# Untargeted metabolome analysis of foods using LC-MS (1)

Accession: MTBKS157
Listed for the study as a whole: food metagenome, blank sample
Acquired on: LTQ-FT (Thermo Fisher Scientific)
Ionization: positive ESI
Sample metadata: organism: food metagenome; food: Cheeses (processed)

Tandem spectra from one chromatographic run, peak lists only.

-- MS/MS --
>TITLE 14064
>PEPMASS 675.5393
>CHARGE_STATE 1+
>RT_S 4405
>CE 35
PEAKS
631.130; 100
657.636; 23
630.447; 17

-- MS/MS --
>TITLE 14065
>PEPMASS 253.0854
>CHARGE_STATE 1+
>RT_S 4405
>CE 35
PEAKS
151.985; 100
150.953; 75
239.191; 29
153.029; 20
226.080; 18
240.174; 10
167.999; 9
198.137; 8
130.004; 7
227.083; 7
180.127; 6
181.133; 5
183.088; 4
237.154; 4
142.046; 4
128.976; 3
238.272; 3
225.073; 3
155.044; 3
170.181; 2

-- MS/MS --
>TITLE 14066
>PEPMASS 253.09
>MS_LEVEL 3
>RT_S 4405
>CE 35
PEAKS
150.979; 100
238.167; 30
166.277; 16
152.048; 11
167.405; 10
179.160; 9
207.224; 7
225.097; 7
122.469; 6
157.079; 3

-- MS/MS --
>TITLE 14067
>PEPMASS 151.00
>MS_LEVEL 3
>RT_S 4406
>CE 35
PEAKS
107.139; 100
122.970; 68
108.937; 13

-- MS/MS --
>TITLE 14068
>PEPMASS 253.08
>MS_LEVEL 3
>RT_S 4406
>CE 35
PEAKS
150.896; 100
225.240; 30
103.046; 21

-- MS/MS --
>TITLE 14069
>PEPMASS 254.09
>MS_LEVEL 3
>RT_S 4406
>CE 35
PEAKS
150.957; 100
151.923; 99
239.159; 38
226.191; 18
195.003; 13
191.925; 11
251.872; 11
186.145; 10
157.091; 10
130.002; 4
167.947; 4
102.139; 4
167.272; 4
128.678; 4
179.097; 3
180.074; 3
166.060; 3
185.162; 3
104.082; 3
198.145; 3
119.955; 3

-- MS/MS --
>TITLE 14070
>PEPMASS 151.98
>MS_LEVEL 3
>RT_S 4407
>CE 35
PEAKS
123.903; 100
122.977; 40
64.609; 16

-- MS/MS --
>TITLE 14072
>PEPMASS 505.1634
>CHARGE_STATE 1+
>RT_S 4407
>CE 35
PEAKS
254.032; 100
253.095; 46
487.506; 32
374.036; 24
368.899; 23
474.268; 20
411.401; 18
442.199; 16
364.338; 13
235.214; 7
489.115; 5

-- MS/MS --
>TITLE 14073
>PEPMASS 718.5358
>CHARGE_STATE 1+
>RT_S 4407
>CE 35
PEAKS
578.648; 100
577.539; 87
651.961; 4
519.359; 3
520.202; 3
590.171; 2
710.536; 2

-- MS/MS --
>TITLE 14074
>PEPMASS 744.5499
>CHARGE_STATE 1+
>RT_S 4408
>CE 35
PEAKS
604.616; 100
603.666; 24

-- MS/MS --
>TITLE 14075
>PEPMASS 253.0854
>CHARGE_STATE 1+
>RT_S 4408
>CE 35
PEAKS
150.897; 100
152.047; 80
153.073; 75
239.303; 26
237.031; 24
227.044; 23
240.057; 22
129.021; 17
198.023; 15
212.021; 13
185.855; 13
129.882; 13
169.031; 11
209.199; 10
183.236; 7
198.979; 7
184.224; 6
103.050; 6
156.102; 6
196.958; 4
149.137; 4
130.935; 4

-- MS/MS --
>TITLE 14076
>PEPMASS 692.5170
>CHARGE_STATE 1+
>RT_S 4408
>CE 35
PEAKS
551.511; 100
674.210; 3
650.529; 3
579.457; 2

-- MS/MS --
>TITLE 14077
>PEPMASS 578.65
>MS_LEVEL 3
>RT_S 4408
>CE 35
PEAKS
266.368; 100
239.326; 36
247.411; 32
177.062; 27
265.134; 27
364.614; 25
503.852; 19
510.532; 19
190.859; 18
504.526; 18
240.157; 15
222.005; 14
201.888; 12
166.002; 11

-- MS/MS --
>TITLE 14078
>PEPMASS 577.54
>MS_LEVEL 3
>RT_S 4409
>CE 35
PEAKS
265.347; 100
247.076; 91
239.156; 80
503.826; 25
190.983; 19
373.881; 18
278.467; 7
505.905; 6

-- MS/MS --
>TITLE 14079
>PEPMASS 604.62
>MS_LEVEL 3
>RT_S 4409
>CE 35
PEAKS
265.408; 100
187.207; 85
321.274; 49
530.780; 44
323.434; 42
177.299; 39
266.275; 34
512.927; 31
329.009; 11
322.446; 9
529.789; 7

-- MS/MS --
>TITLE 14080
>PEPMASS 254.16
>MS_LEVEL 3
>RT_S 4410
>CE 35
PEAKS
151.022; 100
152.064; 64
239.028; 24
225.830; 14
198.281; 14
152.960; 5
123.161; 5
114.850; 4
130.033; 4
168.222; 4
119.852; 3
154.892; 3
169.190; 3
170.064; 3
129.101; 2

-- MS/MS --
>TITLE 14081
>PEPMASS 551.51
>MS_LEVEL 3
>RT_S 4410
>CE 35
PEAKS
239.072; 100
219.145; 22
183.246; 19
332.878; 17
277.331; 13
193.298; 13
305.233; 12
285.416; 10
257.294; 10

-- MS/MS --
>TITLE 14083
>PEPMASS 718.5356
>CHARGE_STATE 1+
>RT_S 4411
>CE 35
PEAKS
577.704; 100
577.095; 33

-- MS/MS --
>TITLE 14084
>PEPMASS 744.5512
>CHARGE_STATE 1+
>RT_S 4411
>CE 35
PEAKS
604.595; 100
603.503; 18

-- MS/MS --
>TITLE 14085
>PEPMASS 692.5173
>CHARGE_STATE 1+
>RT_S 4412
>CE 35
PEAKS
551.454; 100
675.282; 4
674.519; 2

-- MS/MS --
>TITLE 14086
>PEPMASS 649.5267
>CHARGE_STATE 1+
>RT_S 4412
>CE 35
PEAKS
487.535; 100
488.365; 32
183.994; 23
631.441; 14
490.088; 7
256.739; 5
249.306; 5
306.225; 5
466.515; 3
547.640; 3
345.983; 3
477.306; 3

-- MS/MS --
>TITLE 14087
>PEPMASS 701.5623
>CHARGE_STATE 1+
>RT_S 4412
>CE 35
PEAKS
364.376; 100
365.311; 44
683.461; 19
337.318; 13
208.969; 8
456.719; 7
557.471; 7
666.255; 5
622.357; 5
461.092; 3
422.911; 3
665.198; 2
525.699; 2
613.235; 2

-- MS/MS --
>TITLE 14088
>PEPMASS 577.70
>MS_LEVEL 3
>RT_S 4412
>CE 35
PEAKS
265.314; 100
239.224; 46
321.122; 29
247.249; 24
295.193; 11
223.307; 9
173.322; 9
266.977; 8
526.110; 7
303.354; 7

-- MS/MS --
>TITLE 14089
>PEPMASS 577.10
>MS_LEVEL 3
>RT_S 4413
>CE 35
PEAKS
265.365; 100
247.209; 27
238.535; 22
391.474; 19
303.189; 16
239.150; 16
521.520; 14
340.425; 13
322.663; 9
321.314; 8
294.522; 7
314.481; 7
279.409; 6
177.027; 6
189.128; 5
502.850; 4
503.720; 4
219.668; 4
266.231; 4
221.221; 4
337.369; 4
292.076; 3

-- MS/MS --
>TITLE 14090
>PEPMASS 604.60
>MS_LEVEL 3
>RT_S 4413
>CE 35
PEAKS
265.307; 100
340.336; 44
266.442; 41
322.446; 37
321.488; 25
248.180; 20
249.196; 17
312.508; 16
339.554; 15
530.681; 14
219.254; 9
548.552; 8
529.941; 7

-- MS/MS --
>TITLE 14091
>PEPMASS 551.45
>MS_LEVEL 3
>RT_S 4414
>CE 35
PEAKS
239.156; 100
266.719; 30
211.213; 29
460.098; 22
221.399; 21
310.007; 20
185.434; 12

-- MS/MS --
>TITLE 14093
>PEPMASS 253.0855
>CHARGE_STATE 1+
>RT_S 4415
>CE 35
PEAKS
150.995; 100
238.083; 25
225.221; 14
197.107; 10
129.045; 9
239.114; 6
166.976; 5
183.049; 4
152.130; 4
129.922; 4
154.119; 3
166.124; 3
169.174; 2
141.071; 2

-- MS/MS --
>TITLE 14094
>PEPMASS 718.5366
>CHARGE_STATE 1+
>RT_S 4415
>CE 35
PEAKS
577.490; 100

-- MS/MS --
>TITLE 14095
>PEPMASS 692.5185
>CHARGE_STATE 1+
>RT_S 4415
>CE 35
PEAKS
551.467; 100
583.199; 7
659.478; 3
605.396; 2

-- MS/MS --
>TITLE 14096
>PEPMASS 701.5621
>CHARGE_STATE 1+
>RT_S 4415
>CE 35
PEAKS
364.308; 100
365.360; 37
337.332; 16
683.633; 15
682.877; 14
338.178; 9
266.286; 8
553.317; 5
338.784; 4
471.327; 3
362.932; 3
659.579; 3
666.085; 3
511.284; 3
684.384; 3
521.359; 2
438.249; 2
440.923; 2
